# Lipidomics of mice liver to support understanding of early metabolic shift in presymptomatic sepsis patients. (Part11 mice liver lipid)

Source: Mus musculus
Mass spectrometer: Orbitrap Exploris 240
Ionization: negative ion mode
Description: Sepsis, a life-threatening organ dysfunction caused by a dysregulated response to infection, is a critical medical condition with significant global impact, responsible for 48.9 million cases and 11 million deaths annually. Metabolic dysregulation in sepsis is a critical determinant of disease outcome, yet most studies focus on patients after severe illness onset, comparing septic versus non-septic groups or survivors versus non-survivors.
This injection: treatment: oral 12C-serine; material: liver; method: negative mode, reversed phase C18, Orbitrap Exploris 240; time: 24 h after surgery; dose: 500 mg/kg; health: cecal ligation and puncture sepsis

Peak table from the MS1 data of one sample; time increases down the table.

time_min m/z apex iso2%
1.99 697.973 2.4e5 49
1.99 664.082 2.4e5 -
1.99 684.006 2.2e5 -
1.99 1160.162 2.1e5 -
1.99 201.071 1.7e5 -
1.99 695.976 1.7e5 -
1.99 696.978 1.3e5 -
1.99 807.064 1.0e5 -
1.99 538.268 9.4e4 -
1.99 681.024 8.1e4 -
2.00 1162.164 3.6e5 55
2.00 623.109 3.6e5 91
2.00 667.115 3.4e5 26
2.00 1124.186 3.3e5 -
2.00 678.254 2.8e5 -
2.00 224.028 2.7e5 -
2.00 240.059 2.5e5 -
2.00 241.056 2.4e5 -
2.00 203.074 2.1e5 -
2.00 616.283 1.8e5 -
2.00 297.047 1.8e5 -
2.00 693.034 1.7e5 -
2.00 668.032 1.5e5 -
2.00 707.018 1.4e5 109
2.00 658.003 1.3e5 -
2.00 578.276 1.2e5 -
2.00 697.019 1.1e5 -
2.00 694.221 1.1e5 -
2.00 231.932 1.0e5 -
2.00 711.020 1.0e5 -
2.01 720.010 3.6e5 92
2.01 933.337 2.1e5 -
2.01 596.279 1.6e5 -
2.01 935.338 1.5e5 -
2.01 730.040 1.4e5 -
2.01 694.112 1.3e5 -
2.01 694.033 1.3e5 -
2.01 743.133 1.3e5 -
2.01 706.017 1.2e5 -
2.01 225.025 1.2e5 -
2.01 746.240 9.9e4 -
2.01 587.148 9.7e4 -
2.01 762.210 6.5e4 -
2.01 440.828 6.0e4 -
2.02 489.207 2.8e5 -
2.02 539.189 2.1e5 -
2.02 456.160 1.8e5 -
2.02 457.190 1.4e5 -
2.02 490.072 1.4e5 -
2.02 461.212 1.1e5 -
2.02 427.157 1.1e5 -
2.02 283.243 8.7e4 -
2.02 723.124 8.4e4 -
2.02 710.021 8.1e4 -
2.02 498.103 7.2e4 -
2.02 308.935 6.3e4 -
2.03 445.238 3.2e5 -
2.03 490.111 1.6e5 -
2.03 417.244 1.5e5 -
2.03 889.370 1.1e5 -
2.04 456.131 2.9e5 -
2.04 492.108 1.9e5 -
2.04 464.163 1.2e5 -
2.06 261.892 5.9e4 -
2.07 506.325 1.2e5 -
2.09 232.764 9.2e4 -
2.09 234.761 7.8e4 -
2.12 494.105 2.3e5 -
2.13 477.141 1.7e5 -
2.13 248.849 1.1e5 -
2.13 452.139 1.0e5 -
2.14 575.197 1.9e5 -
2.14 458.128 1.8e5 -
2.14 486.193 1.3e5 -
2.14 412.192 1.3e5 -
2.14 700.804 1.1e5 -
2.14 584.284 1.1e5 -
2.14 595.101 9.7e4 -
2.14 485.156 8.5e4 -
2.14 520.832 6.0e4 -
2.14 644.850 5.9e4 -
2.15 372.901 3.5e5 -
2.15 513.226 3.1e5 -
2.15 429.195 3.1e5 -
2.15 474.192 2.6e5 -
2.15 803.397 2.6e5 75
2.15 297.153 2.3e5 -
2.15 277.184 2.3e5 -
2.15 683.504 2.2e5 -
2.15 801.399 1.9e5 -
2.15 459.291 1.9e5 -
2.15 731.508 1.9e5 -
2.15 604.150 1.7e5 -
2.15 203.087 1.7e5 -
2.15 672.137 1.7e5 -
2.15 265.148 1.6e5 -
2.15 291.200 1.6e5 -
2.15 378.858 1.3e5 -
2.15 488.155 1.3e5 -
2.15 503.155 1.3e5 -
